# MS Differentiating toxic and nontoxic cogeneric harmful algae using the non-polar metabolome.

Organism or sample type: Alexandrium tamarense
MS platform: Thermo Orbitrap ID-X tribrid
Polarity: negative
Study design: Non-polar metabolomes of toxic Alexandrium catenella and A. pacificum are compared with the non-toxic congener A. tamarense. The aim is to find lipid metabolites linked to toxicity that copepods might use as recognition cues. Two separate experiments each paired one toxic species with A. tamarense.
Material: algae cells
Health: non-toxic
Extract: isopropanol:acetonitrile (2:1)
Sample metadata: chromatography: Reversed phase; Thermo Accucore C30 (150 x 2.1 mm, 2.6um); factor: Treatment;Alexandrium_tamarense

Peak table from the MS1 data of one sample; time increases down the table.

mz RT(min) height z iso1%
336.859 0.05 3.2e5 - -
225.897 0.10 9.0e4 - -
221.843 0.11 7.6e4 - -
215.869 0.12 1.9e5 - -
217.866 0.12 1.4e5 - -
205.840 0.13 1.7e5 - -
219.846 0.13 1.1e5 - -
349.944 0.15 8.6e4 - -
207.837 0.16 1.6e5 - -
257.820 0.18 9.4e4 - -
170.833 0.25 2.0e5 - -
173.926 0.66 1.4e5 - -
212.911 0.66 1.3e5 - -
341.913 0.68 3.1e5 - -
339.916 0.68 2.8e5 - -
157.863 0.69 4.5e5 - -
209.834 0.69 4.2e5 - -
299.866 0.69 2.5e5 - -
297.869 0.69 2.2e5 - -
156.866 0.69 2.1e5 - -
163.897 0.69 1.7e5 - -
259.817 0.69 1.5e5 - -
219.846 0.69 1.4e5 - -
159.860 0.69 1.1e5 - -
221.843 0.69 9.5e4 - -
163.847 0.69 9.3e4 - -
221.889 0.69 8.5e4 - -
170.833 0.70 3.4e5 - -
949.671 0.71 1.4e5 - -
204.792 0.71 1.2e5 - -
172.832 0.71 9.0e4 - -
158.846 0.72 3.9e5 - -
330.917 0.72 3.0e5 - -
402.123 0.72 1.3e5 - -
209.949 0.72 8.7e4 - -
168.038 0.73 3.1e5 - -
939.642 0.73 2.7e5 1 57
327.120 0.73 2.6e5 - -
585.232 0.73 2.4e5 1 26
351.075 0.73 2.3e5 - -
243.099 0.73 1.9e5 - -
166.026 0.73 1.9e5 - -
265.039 0.73 1.9e5 - -
161.944 0.73 1.6e5 - -
352.912 0.73 1.6e5 - -
436.867 0.73 1.4e5 - -
196.911 0.73 1.3e5 - -
206.789 0.73 1.2e5 - -
502.857 0.73 1.1e5 - -
224.966 0.73 8.7e4 - -
193.916 0.73 8.5e4 - -
380.110 0.73 7.6e4 - -
254.044 0.73 7.6e4 - -
209.013 0.73 7.5e4 - -
310.070 0.74 3.9e5 - -
258.062 0.74 3.8e5 - -
320.888 0.74 2.3e5 - -
164.986 0.74 2.0e5 - -
379.908 0.74 1.9e5 - -
595.260 0.74 1.9e5 - -
232.998 0.74 1.7e5 - -
294.075 0.74 1.6e5 - -
341.088 0.74 1.5e5 - -
358.850 0.74 1.2e5 1 37
276.073 0.74 1.2e5 - -
474.036 0.74 1.1e5 - -
241.012 0.74 1.1e5 - -
392.810 0.74 1.1e5 - -
173.436 0.74 1.1e5 - -
413.105 0.74 1.0e5 - -
201.951 0.74 1.0e5 - -
154.970 0.74 9.8e4 - -
209.962 0.74 9.8e4 - -
235.842 0.74 9.7e4 - -
214.937 0.74 9.6e4 - -
491.892 0.74 8.8e4 - -
226.036 0.74 8.6e4 - -
224.907 0.74 8.6e4 - -
209.944 0.74 8.5e4 - -
158.909 0.74 8.3e4 - -
159.030 0.74 8.1e4 - -
470.834 0.74 7.8e4 - -
459.111 0.74 7.8e4 - -
298.849 0.74 7.5e4 - -
294.039 0.75 4.0e5 - -
237.044 0.75 3.4e5 - -
403.089 0.75 2.4e5 - -
276.893 0.75 2.3e5 - -
322.886 0.75 2.2e5 1 29
380.844 0.75 2.2e5 - -
294.954 0.75 2.1e5 - -
206.908 0.75 2.0e5 - -
332.915 0.75 2.0e5 - -
324.823 0.75 1.9e5 - -
270.799 0.75 1.8e5 - -
236.838 0.75 1.7e5 - -
310.860 0.75 1.7e5 - -
290.957 0.75 1.5e5 - -
228.964 0.75 1.5e5 - -
334.851 0.75 1.5e5 - -
